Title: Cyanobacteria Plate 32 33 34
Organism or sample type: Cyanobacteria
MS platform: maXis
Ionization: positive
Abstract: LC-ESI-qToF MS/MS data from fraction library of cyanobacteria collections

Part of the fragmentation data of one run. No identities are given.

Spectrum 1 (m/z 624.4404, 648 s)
strong (>30%): 621.432 622.436
medium (5-30%): 495.289
weak (<5%): 496.294 624.437

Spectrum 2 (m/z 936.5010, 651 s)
strong (>30%): 210.147 362.199 364.198 390.195 392.191 490.247 492.247 603.329 605.329 730.431 731.434 732.427 733.432
medium (5-30%): 391.198

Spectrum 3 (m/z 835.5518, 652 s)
strong (>30%): 835.550
weak (<5%): 273.142 563.351 711.416 833.582

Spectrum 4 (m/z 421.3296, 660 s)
strong (>30%): 421.329
medium (5-30%): 254.098 419.198

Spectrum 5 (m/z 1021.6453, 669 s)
strong (>30%): 1021.645
medium (5-30%): 111.045
weak (<5%): 129.054 1019.673

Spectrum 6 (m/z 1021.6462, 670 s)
strong (>30%): 1021.646
medium (5-30%): 327.259
weak (<5%): 201.108 1019.713

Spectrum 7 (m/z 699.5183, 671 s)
strong (>30%): 447.272 699.519
medium (5-30%): 448.276 635.451

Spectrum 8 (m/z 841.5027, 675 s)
strong (>30%): 773.517 774.518 837.559 838.564
medium (5-30%): 299.196 475.321 497.304 635.451 710.416 775.525 836.555 838.428 839.565
weak (<5%): 313.272

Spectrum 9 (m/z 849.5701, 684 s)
strong (>30%): 849.572
weak (<5%): 190.137 685.440 723.437 847.561

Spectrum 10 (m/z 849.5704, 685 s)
strong (>30%): 849.571
weak (<5%): 723.433 847.549

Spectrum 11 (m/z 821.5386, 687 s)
strong (>30%): 821.538
weak (<5%): 495.294 695.404 696.404 750.514 817.579 818.585 819.582

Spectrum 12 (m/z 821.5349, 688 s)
strong (>30%): 821.534
medium (5-30%): 695.389 817.578 818.578 819.589
weak (<5%): 495.286 549.340 696.392

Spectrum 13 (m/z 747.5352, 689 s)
strong (>30%): 747.533
medium (5-30%): 256.231 743.527 744.599
weak (<5%): 744.538

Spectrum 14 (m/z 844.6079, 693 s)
strong (>30%): 111.043 215.127 341.267 509.317 555.385 773.496 774.506 844.609

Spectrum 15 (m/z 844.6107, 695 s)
strong (>30%): 844.600
medium (5-30%): 111.043 129.053 179.103 215.126 216.128 341.267 342.271 355.280 509.316 555.381 556.401 683.437 775.529

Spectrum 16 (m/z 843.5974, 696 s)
strong (>30%): 843.596
medium (5-30%): 129.055 215.126 307.268 308.264 341.267 342.268 556.388 829.600 839.575 839.643 840.640
weak (<5%): 555.445

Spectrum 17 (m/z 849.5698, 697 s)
strong (>30%): 849.570
weak (<5%): 101.061 341.271 342.271 509.310 510.315 577.372 723.428 724.433 845.601 846.622 847.561

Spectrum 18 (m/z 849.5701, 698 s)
strong (>30%): 849.570
weak (<5%): 111.046 190.104 341.267 342.271 509.306 510.310 577.371 723.424 724.426 845.601 847.540

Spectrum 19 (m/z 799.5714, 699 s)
strong (>30%): 799.570
medium (5-30%): 269.248 308.271 795.493 796.490 796.611 797.492
weak (<5%): 307.262 797.405

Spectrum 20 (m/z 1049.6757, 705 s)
strong (>30%): 1049.676
medium (5-30%): 775.533
weak (<5%): 226.951

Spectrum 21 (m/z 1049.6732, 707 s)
strong (>30%): 1049.671
weak (<5%): 775.523

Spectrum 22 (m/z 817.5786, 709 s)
strong (>30%): 535.318 817.577
medium (5-30%): 256.191 695.389 814.590

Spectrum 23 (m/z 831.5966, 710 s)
strong (>30%): 129.050 341.269 831.596
medium (5-30%): 215.135 296.265 563.359 829.482 829.547

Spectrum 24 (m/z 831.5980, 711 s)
strong (>30%): 831.599
medium (5-30%): 341.273 563.352 709.417 813.567

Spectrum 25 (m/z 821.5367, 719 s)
strong (>30%): 821.536
weak (<5%): 495.287 695.394 817.563 817.669 819.589

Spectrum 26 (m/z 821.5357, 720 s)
strong (>30%): 821.537
medium (5-30%): 549.338
weak (<5%): 495.296 695.411 696.391 818.573 819.513 819.590

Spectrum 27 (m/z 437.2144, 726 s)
strong (>30%): 437.216
weak (<5%): 435.347

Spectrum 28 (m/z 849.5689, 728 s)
strong (>30%): 849.570
weak (<5%): 509.315 847.599

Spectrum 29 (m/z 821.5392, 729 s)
strong (>30%): 819.595 821.537
weak (<5%): 495.295 549.343 550.344 695.398 751.545 817.590 818.554 819.475 819.522

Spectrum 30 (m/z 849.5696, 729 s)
strong (>30%): 849.568
medium (5-30%): 846.617
weak (<5%): 577.368 723.430

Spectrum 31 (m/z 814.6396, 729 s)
strong (>30%): 283.264 284.267 814.637
medium (5-30%): 121.062 165.091 233.187 234.195 277.214 810.500

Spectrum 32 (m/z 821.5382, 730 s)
strong (>30%): 819.597 821.539
medium (5-30%): 751.535
weak (<5%): 495.291 497.315

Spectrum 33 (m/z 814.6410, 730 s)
strong (>30%): 283.264 284.264 814.636
medium (5-30%): 133.087 147.083 233.191 277.213 285.268 751.529 810.515 811.493
weak (<5%): 535.325

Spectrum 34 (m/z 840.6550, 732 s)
strong (>30%): 309.279 836.552 840.655
medium (5-30%): 233.190 277.217 310.283 837.433 837.562 838.422 838.563
weak (<5%): 121.063 147.079 279.088 311.283

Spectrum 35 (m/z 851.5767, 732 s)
strong (>30%): 849.572
medium (5-30%): 846.616 847.619 848.615 851.576
weak (<5%): 509.311 577.382 849.496

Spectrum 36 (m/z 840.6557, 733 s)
strong (>30%): 309.279 840.655
medium (5-30%): 233.190 277.216 310.282 836.557
weak (<5%): 121.065 165.091 353.310 837.557

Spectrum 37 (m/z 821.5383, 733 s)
strong (>30%): 821.537
medium (5-30%): 233.194 497.304 751.538 752.532 753.537 819.598

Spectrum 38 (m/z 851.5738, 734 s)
strong (>30%): 847.618 849.571
medium (5-30%): 846.610 848.620 851.573
weak (<5%): 226.946 723.429

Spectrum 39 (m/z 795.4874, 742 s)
strong (>30%): 309.279 795.486
medium (5-30%): 121.066 277.214 310.281 311.287

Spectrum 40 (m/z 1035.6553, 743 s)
strong (>30%): 1035.659
medium (5-30%): 129.058 669.676
weak (<5%): 184.897 226.956 1033.646

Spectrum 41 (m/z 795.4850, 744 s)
strong (>30%): 309.276 795.486
medium (5-30%): 310.281

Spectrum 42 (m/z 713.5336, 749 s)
strong (>30%): 713.533
weak (<5%): 273.148

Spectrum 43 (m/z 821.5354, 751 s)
strong (>30%): 821.537
medium (5-30%): 495.280 695.391 696.391 819.589
weak (<5%): 226.949
